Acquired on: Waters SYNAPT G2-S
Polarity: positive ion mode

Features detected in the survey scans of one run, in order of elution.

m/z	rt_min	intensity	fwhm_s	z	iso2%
98.954	3.64	3.1e2	3	-	-
230.885	3.64	3.6e2	5	-	-
149.017	3.64	2.5e2	1	-	-
122.053	3.66	3.3e2	1	-	-
183.107	3.68	2.7e2	1	-	-
230.889	3.68	2.5e2	4	-	-
171.145	3.68	2.9e2	2	-	-
72.929	3.69	6.3e2	10	-	-
170.972	3.70	3.4e2	5	-	-
140.960	3.70	2.6e2	3	-	-
230.885	3.73	2.8e2	2	-	-
301.074	3.74	4.4e2	2	-	-
136.915	3.74	2.7e2	3	-	-
200.141	3.78	2.7e2	5	-	-
246.859	3.78	2.4e2	3	-	-
170.971	3.79	3.0e2	4	-	-
98.954	3.80	3.3e2	4	-	-
104.001	3.81	2.7e2	1	-	-
192.154	3.82	3.3e2	2	-	-
136.924	3.83	2.5e2	3	-	-
96.953	3.84	4.5e2	4	-	-
102.005	3.84	2.5e2	1	-	-
200.140	3.85	2.5e2	2	-	-
149.017	3.86	2.5e2	2	-	-
284.235	3.87	3.7e2	2	-	-
230.887	3.87	3.3e2	1	-	-
183.106	3.87	3.0e2	1	-	-
214.913	3.87	4.5e2	2	-	-
173.073	3.88	2.6e2	2	-	-
193.925	3.89	2.5e2	3	-	-
191.936	3.90	3.5e2	4	-	-
134.935	3.90	2.8e2	1	-	-
301.075	3.90	3.3e2	7	-	-
197.124	3.90	3.3e2	1	-	-
156.036	3.91	3.7e2	2	-	-
149.016	3.91	3.1e2	1	-	-
84.952	3.92	3.6e2	3	-	-
284.239	3.92	2.5e2	1	-	-
173.073	3.95	3.7e2	2	-	-
104.003	3.96	2.5e2	1	-	-
149.017	3.96	2.9e2	1	-	-
139.981	3.98	2.7e2	1	-	-
301.074	3.98	4.1e2	3	-	-
192.152	4.01	2.4e2	1	-	-
191.138	4.06	4.8e2	4	-	-
137.957	4.06	2.4e2	3	-	-
195.907	4.07	2.7e2	2	-	-
191.936	4.07	3.2e2	3	-	-
161.007	4.07	2.7e2	1	-	-
98.954	4.08	2.9e2	6	-	-
284.236	4.08	3.0e2	5	-	-
191.935	4.09	4.5e2	1	-	-
156.035	4.09	3.7e2	2	-	-
136.924	4.09	2.4e2	5	-	-
171.145	4.09	3.1e2	3	-	-
149.017	4.10	2.9e2	1	-	-
193.924	4.10	2.8e2	1	-	-
293.110	4.11	2.6e2	1	-	-
246.857	4.12	3.4e2	1	-	-
293.107	4.12	2.8e2	1	-	-
197.123	4.12	2.6e2	2	-	-
131.923	4.12	2.4e2	2	-	-
98.954	4.12	3.3e2	3	-	-
194.112	4.13	5.9e2	4	-	-
302.079	4.13	2.4e2	1	-	-
173.073	4.14	4.9e2	3	-	-
170.972	4.14	3.7e2	3	-	-
183.108	4.15	2.5e2	4	-	-
171.144	4.15	3.6e2	3	-	-
104.002	4.15	2.7e2	1	-	-
197.122	4.17	2.7e2	2	-	-
140.960	4.17	2.4e2	5	-	-
141.952	4.19	5.6e2	1	-	-
136.925	4.19	3.0e2	1	-	-
191.937	4.19	3.0e2	3	-	-
139.980	4.19	2.4e2	4	-	-
137.981	4.20	3.6e2	2	-	-
84.952	4.20	3.8e2	2	-	-
200.140	4.20	2.6e2	5	-	-
151.916	4.21	2.6e2	1	-	-
118.079	4.21	3.1e2	3	-	-
191.935	4.21	3.3e2	3	-	-
217.101	4.22	2.9e2	1	-	-
195.906	4.22	2.3e2	1	-	-
230.889	4.23	2.4e2	2	-	-
137.958	4.23	2.4e2	5	-	-
98.954	4.24	3.8e2	2	-	-
192.155	4.25	2.4e2	1	-	-
72.929	4.28	6.3e2	14	-	-
191.138	4.28	5.0e2	6	-	-
284.238	4.29	2.8e2	2	-	-
171.143	4.30	3.3e2	1	-	-
230.887	4.32	4.1e2	4	-	-
84.952	4.34	4.7e2	3	-	-
284.235	4.34	3.2e2	4	-	-
281.098	4.35	2.4e2	5	-	-
149.018	4.36	2.7e2	5	-	-
183.109	4.37	3.5e2	1	-	-
219.053	4.37	2.4e2	4	-	-
200.140	4.38	3.7e2	2	-	-
199.176	4.39	3.1e2	1	-	-
183.107	4.39	3.0e2	2	-	-
98.954	4.40	3.2e2	3	-	-
136.924	4.41	2.7e2	7	-	-
214.913	4.41	4.0e2	2	-	-
137.980	4.42	3.1e2	3	-	-
161.006	4.42	2.5e2	2	-	-
162.931	4.43	2.4e2	1	-	-
171.143	4.43	4.6e2	1	-	-
413.271	4.43	2.6e2	2	-	-
191.937	4.43	3.3e2	1	-	-
170.090	4.43	2.4e2	1	-	-
301.075	4.44	4.3e2	4	-	-
102.006	4.46	2.7e2	1	-	-
104.001	4.47	2.4e2	2	-	-
151.915	4.48	2.8e2	1	-	-
192.155	4.48	2.8e2	3	-	-
229.138	4.50	2.4e2	2	-	-
191.137	4.50	4.7e2	3	-	-
219.052	4.52	3.4e2	4	-	-
413.270	4.54	3.3e2	2	-	-
195.906	4.56	2.8e2	3	-	-
214.913	4.56	5.7e2	2	-	-
301.076	4.57	3.8e2	3	1	-
156.036	4.59	3.5e2	5	-	-
193.925	4.60	2.6e2	4	-	-
301.073	4.60	3.6e2	5	-	-
141.952	4.63	4.6e2	4	-	-
98.954	4.63	3.7e2	5	-	-
192.155	4.63	3.4e2	2	-	-
200.141	4.63	3.2e2	3	-	-
137.981	4.63	3.5e2	2	-	-
111.084	4.63	2.4e2	3	-	-
194.113	4.64	5.9e2	1	-	-
293.106	4.65	2.7e2	1	-	-
136.924	4.65	2.8e2	1	-	-
191.138	4.66	5.1e2	5	-	-
191.938	4.66	2.4e2	1	-	-
200.139	4.66	3.2e2	2	-	-
195.907	4.66	3.2e2	1	-	-
200.142	4.67	2.7e2	1	-	-
171.144	4.67	3.6e2	2	-	-
268.909	4.68	2.4e2	4	-	-
183.107	4.69	2.8e2	3	-	-
219.051	4.70	2.8e2	2	-	-
301.076	4.71	4.0e2	3	-	-
134.935	4.72	2.4e2	2	-	-
149.016	4.73	2.7e2	3	-	-
72.929	4.74	5.0e2	7	-	-
191.138	4.74	4.1e2	5	-	-
218.103	4.75	2.4e2	1	-	-
193.924	4.75	2.5e2	1	-	-
173.072	4.76	5.9e2	2	-	-
171.144	4.77	3.8e2	2	-	-
151.915	4.78	2.6e2	3	-	-
149.017	4.79	2.4e2	4	-	-
293.108	4.79	2.5e2	5	-	-
191.937	4.80	3.0e2	3	-	-
197.124	4.80	2.6e2	2	-	-
136.925	4.82	2.6e2	2	-	-
156.036	4.83	2.8e2	1	-	-
137.981	4.84	3.9e2	4	-	-
179.059	4.84	2.4e2	2	-	-
284.293	4.84	2.4e2	2	-	-
200.140	4.85	2.5e2	1	-	-
192.936	4.86	2.4e2	1	-	-
194.113	4.87	4.9e2	8	-	-
191.937	4.88	3.6e2	1	-	-
171.144	4.88	4.5e2	8	-	-
230.887	4.88	4.2e2	4	-	-
183.108	4.88	2.6e2	4	-	-
191.138	4.91	6.1e2	3	-	-
284.236	4.91	3.8e2	3	-	-
173.072	4.92	3.1e2	4	-	-
233.074	4.92	2.7e2	3	-	-
141.952	4.93	4.0e2	5	-	-
200.140	4.93	3.0e2	3	-	-
192.155	4.93	3.0e2	1	-	-
284.294	4.94	2.4e2	5	-	-
136.925	4.94	2.4e2	1	-	-
144.074	4.95	2.4e2	1	-	-
413.272	4.95	2.4e2	2	-	-
195.907	4.96	2.6e2	4	-	-
261.130	4.97	2.5e2	1	-	-
293.107	4.97	2.5e2	2	-	-
190.927	4.98	2.6e2	1	-	-
98.954	4.99	3.6e2	2	-	-
301.076	4.99	4.5e2	9	1	-
151.916	4.99	2.8e2	2	-	-
191.935	5.00	3.0e2	2	-	-
192.155	5.01	2.4e2	4	-	-
233.075	5.01	2.5e2	1	-	-
284.237	5.02	3.0e2	6	-	-
218.103	5.02	3.5e2	4	-	-
197.124	5.02	2.9e2	3	-	-
136.924	5.03	2.5e2	2	-	-
144.074	5.04	2.7e2	2	-	-
72.929	5.04	5.3e2	2	-	-
156.036	5.04	2.7e2	7	-	-
230.886	5.04	3.1e2	1	-	-
